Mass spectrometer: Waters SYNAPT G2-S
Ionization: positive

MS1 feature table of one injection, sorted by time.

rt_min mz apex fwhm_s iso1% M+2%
7.60 263.164 4.0e2 48 - -
7.60 114.092 1.8e2 48 - -
7.66 343.189 4.2e2 23 - -
7.66 207.175 2.4e2 48 - -
7.72 102.955 5.1e2 120 - -
7.72 447.235 3.4e2 23 - -
7.72 487.236 2.1e2 20 - -
7.80 329.229 1.3e3 13 - -
7.80 112.967 4.8e2 104 - -
7.80 174.130 3.6e2 16 - -
7.80 132.056 3.2e2 104 - -
7.80 221.164 3.0e2 56 - -
7.80 243.886 2.5e2 67 - -
7.80 135.971 1.9e2 59 - -
7.86 219.174 5.0e2 13 - -
7.86 491.257 2.0e2 24 - -
7.86 361.148 1.8e2 36 - -
7.86 146.981 1.7e2 36 - -
7.93 258.280 1.6e3 21 - -
7.93 329.207 8.3e2 20 - -
7.93 305.210 6.4e2 39 - -
7.93 371.163 4.8e2 73 - -
7.93 327.194 3.5e2 41 - -
7.93 215.891 2.8e2 28 - -
7.93 226.158 2.7e2 31 - -
7.93 177.126 2.0e2 51 - -
7.93 138.103 1.6e2 36 - -
7.99 337.235 2.0e3 24 - -
7.99 345.204 1.6e3 16 - -
7.99 285.204 1.1e3 20 - -
7.99 239.163 4.5e2 21 - -
7.99 142.988 3.4e2 35 - -
7.99 325.200 3.2e2 31 - -
7.99 201.959 2.9e2 41 - -
7.99 100.015 2.6e2 28 - -
7.99 303.103 1.4e2 31 - -
8.07 381.259 3.7e2 40 - -
8.07 185.113 3.3e2 52 - -
8.07 289.176 1.7e2 39 - -
8.07 216.922 1.6e2 39 - -
8.07 249.145 1.5e2 33 - -
8.13 351.214 8.7e2 16 - -
8.13 239.091 4.4e2 48 - -
8.13 268.300 3.3e2 28 - -
8.13 158.095 2.5e2 35 - -
8.13 301.177 1.8e2 23 - -
8.18 367.244 1.2e3 15 - -
8.18 375.214 8.9e2 16 - -
8.18 175.132 7.2e2 20 - -
8.18 143.959 4.6e2 172 - -
8.18 119.957 2.0e2 71 - -
8.18 101.509 1.8e2 51 - -
8.18 362.928 1.7e2 39 - -
8.26 286.311 1.4e3 16 - -
8.26 126.961 8.4e2 96 - -
8.26 436.345 8.4e2 31 31 -
8.26 249.184 7.9e2 28 - -
8.26 133.975 3.6e2 104 - -
8.26 101.958 2.5e2 59 - -
8.26 182.962 2.3e2 56 - -
8.26 315.189 1.9e2 28 - -
8.26 303.193 1.6e2 28 - -
8.32 200.201 2.0e3 24 - -
8.32 321.205 7.1e2 13 - -
8.32 104.071 3.8e2 69 - -
8.32 145.955 2.8e2 92 - -
8.32 215.091 2.1e2 44 - -
8.32 125.072 2.1e2 59 - -
8.40 293.209 7.8e2 56 - -
8.40 230.144 3.5e2 36 - -
8.40 229.066 2.2e2 23 - -
8.40 144.081 1.2e2 23 - -
8.46 235.169 2.0e3 20 - -
8.46 141.984 1.8e3 169 14 23
8.46 133.064 1.7e3 140 - -
8.46 360.361 1.3e3 12 - -
8.46 156.043 6.8e2 96 - -
8.46 291.193 5.0e2 40 - -
8.46 331.208 2.6e2 64 - -
8.46 357.147 2.0e2 48 - -
8.53 124.965 1.6e3 127 - -
8.53 263.198 7.6e2 28 - -
8.53 165.991 7.0e2 107 - -
8.53 138.981 3.9e2 51 - -
8.53 167.987 2.9e2 53 - -
8.53 113.965 2.5e2 36 - -
8.59 379.245 6.6e2 28 - -
8.59 118.066 5.7e2 23 - -
8.59 383.308 3.7e2 23 - -
8.65 269.209 1.4e3 20 - -
8.65 282.279 1.2e3 20 - -
8.65 313.235 1.1e3 28 - -
8.73 517.333 1.6e3 25 - -
8.73 279.193 1.5e3 23 - -
8.73 581.339 1.5e3 28 - -
8.73 219.175 1.1e3 25 - -
8.73 385.178 8.0e2 40 - -
8.73 140.992 5.8e2 44 - -
8.73 473.308 5.5e2 25 - -
8.73 625.362 3.7e2 28 - -
